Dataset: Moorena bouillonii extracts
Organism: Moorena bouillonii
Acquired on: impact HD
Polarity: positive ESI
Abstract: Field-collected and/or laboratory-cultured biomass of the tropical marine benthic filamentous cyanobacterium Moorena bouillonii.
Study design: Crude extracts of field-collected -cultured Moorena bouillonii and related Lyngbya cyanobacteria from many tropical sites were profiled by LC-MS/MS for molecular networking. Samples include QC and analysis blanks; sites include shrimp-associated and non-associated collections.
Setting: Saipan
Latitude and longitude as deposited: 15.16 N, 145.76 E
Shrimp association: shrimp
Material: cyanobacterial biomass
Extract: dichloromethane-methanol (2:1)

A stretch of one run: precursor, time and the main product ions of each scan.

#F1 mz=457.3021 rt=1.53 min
95.0556:20 109.0732:28 136.0513:514 137.0546:45 153.0796:131 168.0809:999 169.0843:103 185.1090:611 186.1125:67 289.1791:26 321.2071:596 322.2104:142

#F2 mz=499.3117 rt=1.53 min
343.1904:21 344.1918:14 345.2058:164 346.2105:31 347.2115:8 359.1906:5 361.2011:107 362.2052:20 363.2115:8 497.2953:71 499.3113:999

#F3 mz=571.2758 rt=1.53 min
70.0313:137 155.0572:28 167.0958:32 172.0915:233 173.0937:30 181.0784:46 182.0622:54 195.0949:30 224.1235:112 252.1203:149 295.1643:49 317.1169:114 318.1229:34 321.1823:999 322.1857:176 334.6539:76 349.1788:772 350.1815:148 383.1812:134 383.6842:82 384.1898:27 395.1653:108 412.1942:26 418.2391:419 419.2417:100 446.2355:136 447.2375:43 449.2466:38 451.2307:57 497.2151:177 498.2184:39 514.2413:123 515.2454:35 515.2944:58 543.2889:49 566.2745:26

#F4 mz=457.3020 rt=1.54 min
95.0560:22 109.0730:30 136.0512:525 137.0547:54 153.0796:123 168.0810:999 169.0840:112 185.1090:551 186.1122:69 289.1791:27 321.2072:529 322.2105:121

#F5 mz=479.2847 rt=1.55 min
136.0510:20 153.0797:5 168.0807:40 169.0845:5 185.1092:33 323.2226:23 324.2258:5 327.1593:5 339.2188:9 343.1904:226 344.1929:49 345.1973:6 477.2686:12 479.2843:999

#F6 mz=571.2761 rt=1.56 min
70.0316:147 172.0913:265 181.0760:36 182.0623:48 195.0919:27 215.0649:31 224.1232:104 252.1201:125 253.1208:34 295.1635:47 317.1192:125 321.1823:999 322.1848:188 334.6551:49 335.1564:35 349.1786:770 350.1815:144 351.1854:31 352.1920:28 383.1821:127 383.6859:71 395.1626:81 396.1700:35 412.1945:37 418.2394:404 419.2427:99 446.2329:160 447.2401:51 449.2439:32 497.2159:178 498.2175:62 514.2427:129 515.2462:30 515.2956:65 516.3016:28 543.2937:50

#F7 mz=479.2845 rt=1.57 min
136.0509:12 168.0807:23 185.1091:17 323.2221:12 327.1591:5 343.1905:232 344.1935:50 345.1966:6 476.2744:9 476.7771:10 477.2708:16 479.2841:999

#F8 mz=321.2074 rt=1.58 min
67.0193:24 81.0377:24 93.0394:26 95.0560:32 108.0528:56 109.0731:28 136.0511:833 137.0554:76 153.0797:72 168.0808:999 169.0838:96 185.1093:178 186.1125:21 321.2057:25

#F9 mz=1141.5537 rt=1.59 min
96.0513:12 172.0911:12 252.1210:21 295.1665:40 321.1818:26 349.1781:55 418.2378:15 446.2361:16 479.2827:14 597.2819:16 600.3138:19 663.3241:29 668.3199:31 669.3237:14 696.3135:32 697.3194:11 765.3748:81 766.3786:35 793.3698:89 794.3746:40 862.4271:12 890.4221:32 891.4250:19 919.4492:19 947.4478:19 948.4547:11 1016.5064:30 1017.5079:18 1044.4967:50 1045.5009:35 1046.4973:11 1113.5573:294 1114.5580:186 1115.5620:77 1116.5751:15 1141.5518:999

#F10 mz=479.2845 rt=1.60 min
136.0508:7 168.0807:14 185.1084:10 323.2221:6 339.2189:5 341.1744:8 343.1903:243 344.1935:54 345.1950:6 377.1670:5 476.2770:9 476.7774:10 477.2693:28 479.2844:999

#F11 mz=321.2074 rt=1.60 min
67.0205:25 81.0374:23 93.0386:28 95.0558:34 108.0531:64 109.0731:24 136.0511:779 137.0554:69 150.0678:24 153.0797:75 168.0809:999 169.0835:84 185.1087:181

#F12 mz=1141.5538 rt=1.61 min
252.1196:26 295.1657:33 321.1816:26 349.1798:47 350.1805:13 418.2388:17 446.2353:17 479.2808:16 571.2649:12 597.2802:13 600.3151:15 663.3251:25 668.3202:34 696.3170:31 697.3230:13 765.3754:79 766.3793:42 793.3701:96 794.3719:41 862.4291:20 890.4262:29 891.4228:15 919.4484:17 947.4475:28 948.4492:16 1016.5048:37 1017.5108:21 1044.4977:64 1045.5026:34 1046.5062:12 1070.5186:15 1113.5574:314 1114.5613:196 1115.5647:71 1116.5652:19 1141.5529:999

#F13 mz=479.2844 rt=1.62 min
168.0805:8 341.1738:9 343.1902:239 344.1931:47 345.1950:6 476.2763:8 476.7763:7 477.2693:29 479.2840:999

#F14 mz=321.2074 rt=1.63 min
67.0195:22 81.0378:30 93.0393:23 95.0550:23 108.0524:64 109.0734:27 136.0511:711 137.0548:68 153.0793:76 168.0808:999 169.0841:79 185.1089:166 321.2059:24

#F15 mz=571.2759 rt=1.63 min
70.0310:156 172.0918:340 173.0954:70 181.0778:56 182.0615:54 195.0951:39 215.0646:51 224.1221:124 252.1205:172 253.1251:33 257.1140:35 295.1635:39 317.1201:137 318.1190:50 321.1820:999 322.1849:182 323.1887:38 334.6526:59 349.1781:743 350.1811:166 383.1831:116 383.6855:84 395.1658:116 412.1924:39 418.2387:399 419.2400:117 446.2357:204 447.2363:67 449.2455:84 451.2306:56 497.2166:190 498.2231:56 514.2411:122 515.2440:42 515.2906:65 543.2864:42

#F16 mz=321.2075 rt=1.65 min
67.0197:26 81.0372:23 95.0551:31 108.0527:52 109.0737:23 136.0512:789 137.0550:77 153.0797:68 168.0808:999 169.0842:100 185.1093:171 321.2044:26

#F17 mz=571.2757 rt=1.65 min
70.0313:173 155.0586:59 172.0919:315 173.0928:37 181.0783:64 182.0612:37 195.0924:46 215.0627:39 216.0479:28 224.1226:87 252.1187:158 253.1239:40 295.1635:67 317.1167:149 318.1263:28 321.1821:999 322.1853:179 334.6562:68 335.1570:37 349.1784:650 350.1811:154 383.1836:148 383.6818:79 395.1638:100 418.2390:381 419.2414:64 446.2331:127 447.2361:48 449.2432:32 497.2201:160 498.2191:62 514.2429:104 515.2401:44 515.2898:62 516.2516:28 543.2945:57

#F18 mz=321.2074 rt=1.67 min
67.0196:28 81.0379:39 93.0399:34 95.0549:37 108.0161:23 108.0529:82 109.0729:25 136.0512:779 137.0551:80 140.0824:20 150.0678:29 153.0798:68 168.0807:999 169.0835:92 185.1091:163

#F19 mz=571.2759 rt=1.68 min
70.0310:169 118.0579:30 172.0916:167 173.0929:30 182.0645:40 195.0955:41 212.1247:39 224.1226:133 252.1213:137 257.1213:50 295.1626:38 317.1183:107 321.1824:999 322.1894:153 323.1856:33 334.6545:101 349.1778:701 350.1801:119 351.1841:29 352.1899:38 383.1844:150 383.6812:52 395.1694:60 412.1917:44 418.2392:370 419.2446:101 446.2364:152 447.2373:35 449.2484:38 451.2276:35 497.2147:185 498.2188:54 514.2419:75 515.2502:39 515.2922:66 543.2932:49

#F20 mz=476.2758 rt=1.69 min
136.0511:63 168.0807:170 185.1095:149 321.2075:350 322.2104:79 323.2207:32 341.1744:114 342.1797:32 343.1909:999 344.1934:129 377.1664:27 408.2294:39 476.2755:158

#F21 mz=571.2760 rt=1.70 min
70.0305:205 71.0352:33 155.0605:46 172.0910:208 173.0939:33 181.0801:42 182.0613:81 195.0958:42 215.0636:45 216.0490:41 224.1264:83 252.1187:186 283.1328:34 295.1635:61 317.1184:75 318.1185:48 321.1828:999 322.1837:100 323.1868:55 349.1779:608 350.1791:122 383.1810:123 383.6868:82 395.1613:70 396.1682:32 418.2386:478 419.2430:72 446.2331:122 447.2343:51 449.2484:34 451.2263:62 497.2144:164 514.2418:80 515.2929:78 527.2711:35 571.2679:312

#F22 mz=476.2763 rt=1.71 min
136.0513:62 153.0798:26 168.0811:153 185.1091:138 186.1115:27 321.2069:308 322.2106:66 323.2211:46 341.1746:149 342.1776:36 343.1906:999 344.1938:131 377.1668:27 408.2295:39 476.2754:175

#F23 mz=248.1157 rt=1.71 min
67.0204:227 79.0215:192 81.0391:705 107.0578:192 109.0757:297 124.0603:356 135.9839:362 153.9943:999 165.9961:335 172.0096:265 176.0195:324 184.0098:300 192.0135:203 193.0336:224 196.9811:661 197.0334:200 198.0269:194 198.0763:446 202.0222:235 206.0316:197 209.0444:189 210.0271:289 210.0627:181 212.0422:597 227.0546:194 228.0384:432 228.0755:221 229.0595:286 230.0575:203 248.1159:786

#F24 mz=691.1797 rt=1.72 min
86.0649:121 121.0751:69 129.9702:55 154.0473:37 157.0553:29 180.0275:78 182.0073:76 193.0246:114 198.0401:999 199.0415:98 200.0203:255 211.0363:757 212.0387:68 213.0361:34 215.0679:979 216.0709:115 217.0630:24 221.0217:33 227.0700:31 238.0489:44 239.0331:338 240.0363:43 257.0451:21 417.1552:54 435.1112:144 436.1117:41 449.1014:90 451.0991:50 453.1248:263 454.1291:58 455.1309:85 477.0958:82 479.0937:51 655.2043:40 691.1788:192

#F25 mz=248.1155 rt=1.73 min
65.0042:385 67.0200:275 81.0379:453 82.0420:492 91.0253:310 95.0571:410 105.0403:275 107.0574:339 109.0707:418 124.0612:739 153.9957:681 169.9928:403 172.0058:742 176.0193:346 178.9676:328 190.0178:371 196.9810:539 198.0775:253 212.0411:342 214.9973:371 227.0586:368 229.0654:253 230.0532:571 248.1148:999

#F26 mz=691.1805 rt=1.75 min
86.0653:114 121.0751:68 129.9703:54 154.0454:38 157.0556:33 180.0278:77 182.0074:80 193.0244:148 198.0400:975 199.0421:107 200.0199:271 201.0233:27 211.0366:776 212.0392:100 213.0344:30 215.0679:999 216.0713:92 217.0642:39 221.0222:36 227.0688:25 238.0491:62 239.0336:382 240.0366:43 391.1171:27 417.1557:53 435.1099:148 436.1091:55 449.1015:80 451.0989:51 453.1241:258 454.1269:47 455.1273:75 477.0977:65 479.0951:44 655.1990:52 691.1785:221

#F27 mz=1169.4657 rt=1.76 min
479.2841:171 480.2867:47 677.1854:284 678.1889:89 679.1837:112 680.1868:28 693.1754:27 713.1622:999 714.1652:347 715.1597:808 716.1627:237 717.1582:149 718.1587:33

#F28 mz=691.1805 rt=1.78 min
86.0652:127 121.0748:63 129.9706:46 154.0463:39 157.0548:42 180.0276:86 182.0080:75 193.0248:140 198.0401:999 199.0423:118 200.0199:263 201.0226:25 211.0364:815 212.0395:84 213.0337:30 215.0681:991 216.0710:87 217.0646:42 221.0224:33 227.0691:33 238.0491:55 239.0335:398 240.0368:44 257.0457:26 417.1556:44 435.1101:136 436.1106:36 449.1010:79 451.0995:48 453.1247:260 454.1281:49 455.1284:75 477.0971:60 479.0948:40 655.2014:51 691.1796:188

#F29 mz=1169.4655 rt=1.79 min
479.2849:180 480.2868:60 677.1847:306 678.1888:95 679.1831:130 680.1866:34 693.1769:26 713.1621:999 714.1650:371 715.1599:784 716.1625:229 717.1582:150 718.1621:42

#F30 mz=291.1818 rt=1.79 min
93.0400:59 99.0142:610 132.0545:57 136.0499:59 149.0586:91 164.0854:999 165.0881:65 291.1817:144

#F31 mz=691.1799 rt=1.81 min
86.0651:144 121.0743:63 129.9701:51 154.0461:42 157.0555:30 180.0281:86 182.0079:77 193.0245:158 198.0402:992 199.0414:106 200.0196:286 201.0219:32 211.0362:813 212.0391:89 213.0342:31 215.0678:999 216.0704:100 217.0793:34 221.0213:40 227.0689:28 238.0502:46 239.0334:367 240.0377:40 417.1553:51 435.1099:134 436.1126:41 449.1012:73 451.0982:58 453.1241:241 454.1274:59 455.1287:79 477.0974:67 479.0947:39 655.2020:43 657.2110:26 691.1795:192

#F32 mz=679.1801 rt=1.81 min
99.0148:92 121.0750:502 157.0561:296 159.0528:94 164.0854:253 184.0232:684 193.0366:81 201.0153:128 201.0514:999 202.0531:85 213.0525:175 241.0484:110 290.1266:218 357.0952:401 359.0931:124 383.0775:417 385.0910:320 386.0976:81 387.0898:104 393.0735:330 395.0709:204 401.0884:546 402.0913:120 421.0698:193 423.0667:116 441.1212:204 585.1591:626 586.1626:190 587.1564:262 621.1370:713 622.1379:246 623.1346:516 624.1374:112 625.1331:84 661.1706:91 679.1785:200

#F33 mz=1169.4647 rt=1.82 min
477.2716:21 479.2844:216 480.2871:62 677.1852:329 678.1906:91 679.1832:126 680.1866:44 693.1754:29 713.1626:999 714.1654:354 715.1605:795 716.1627:242 717.1597:139 718.1602:32

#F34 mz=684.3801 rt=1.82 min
99.0147:320 100.0828:64 121.0746:131 157.0554:46 159.0529:60 164.0857:880 165.0892:104 184.0233:157 201.0515:220 213.0519:39 224.1488:72 248.1139:60 262.1305:80 276.1100:62 290.1270:999 291.1304:189 305.1758:97 357.0945:48 359.0928:67 383.0767:82 385.0872:46 387.0890:54 395.0713:89 401.0886:102 403.2161:262 404.2195:60 423.0667:53 530.3203:271 531.3228:97 585.1588:47 587.1579:122 588.1603:45 623.1346:161 624.1365:85 625.1313:77 681.1767:41

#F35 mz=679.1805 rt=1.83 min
99.0149:114 115.9896:88 121.0749:549 157.0557:336 159.0531:101 164.0855:281 184.0235:708 193.0359:92 201.0152:152 201.0513:999 202.0540:103 213.0523:202 241.0497:108 290.1272:238 357.0955:448 358.0984:92 359.0923:135 383.0768:443 384.0805:83 385.0911:310 387.0880:98 393.0737:331 395.0710:205 401.0886:550 402.0905:100 421.0694:185 423.0670:111 441.1210:157 585.1596:578 586.1632:184 587.1566:254 621.1364:682 622.1396:225 623.1345:506 624.1374:103 679.1796:197

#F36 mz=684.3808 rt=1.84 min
99.0148:309 100.0827:66 121.0750:107 157.0557:52 159.0529:48 164.0856:852 165.0890:95 184.0231:146 201.0513:201 213.0522:35 224.1487:69 248.1136:39 262.1301:82 276.1110:42 290.1270:999 291.1306:179 305.1755:94 357.0956:45 359.0924:65 383.0773:71 385.0861:39 387.0880:47 395.0715:77 401.0883:89 403.2163:227 404.2200:54 423.0663:49 530.3198:275 531.3239:81 585.1600:50 587.1577:108 588.1600:45 623.1341:161 624.1375:87 625.1321:72 681.1757:39

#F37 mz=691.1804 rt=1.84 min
86.0654:117 121.0742:67 129.9701:57 154.0453:38 157.0549:38 180.0278:83 182.0070:66 193.0249:131 198.0398:921 199.0428:117 200.0195:241 211.0364:800 212.0390:76 213.0335:32 215.0679:999 216.0709:106 217.0663:36 221.0212:42 227.0690:30 238.0502:44 239.0335:423 240.0362:55 257.0441:28 417.1566:57 435.1106:141 436.1125:46 449.1007:74 451.0992:49 453.1241:269 454.1268:63 455.1299:86 477.0972:68 479.0942:42 655.2015:51 657.2103:26 691.1801:198

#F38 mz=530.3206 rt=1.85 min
99.0147:657 100.0187:27 100.0830:114 128.0808:25 164.0857:999 165.0883:112 224.1486:167 248.1145:63 262.1302:77 276.1126:40 277.1790:108 290.1268:611 291.1285:101 305.1743:115 403.2167:94 404.2205:37 432.2806:36 530.3220:28

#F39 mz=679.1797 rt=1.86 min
99.0148:122 121.0750:523 157.0558:360 159.0532:80 164.0856:312 166.0112:87 184.0233:696 193.0357:87 201.0152:135 201.0512:999 202.0540:97 213.0523:202 241.0499:108 290.1271:271 357.0953:412 358.0995:90 359.0927:135 383.0768:436 385.0907:306 387.0888:92 393.0734:322 395.0710:191 401.0885:557 402.0908:97 421.0692:183 423.0666:117 423.1081:84 441.1205:172 585.1594:599 586.1617:174 587.1572:248 621.1365:675 622.1396:210 623.1342:487 624.1359:97 679.1791:191

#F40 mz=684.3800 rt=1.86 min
99.0148:325 100.0830:68 121.0747:103 157.0557:42 159.0533:42 164.0857:885 165.0888:95 184.0231:136 201.0513:178 213.0528:35 224.1482:68 262.1302:87 276.1103:35 277.1787:35 290.1270:999 291.1302:168 305.1747:95 357.0954:44 359.0927:56 383.0776:64 385.0870:34 387.0886:38 395.0706:71 401.0885:82 403.2167:218 404.2201:53 423.0671:41 432.2803:37 530.3197:253 531.3222:77 585.1584:39 587.1578:90 588.1599:33 623.1338:126 624.1369:71 625.1324:66
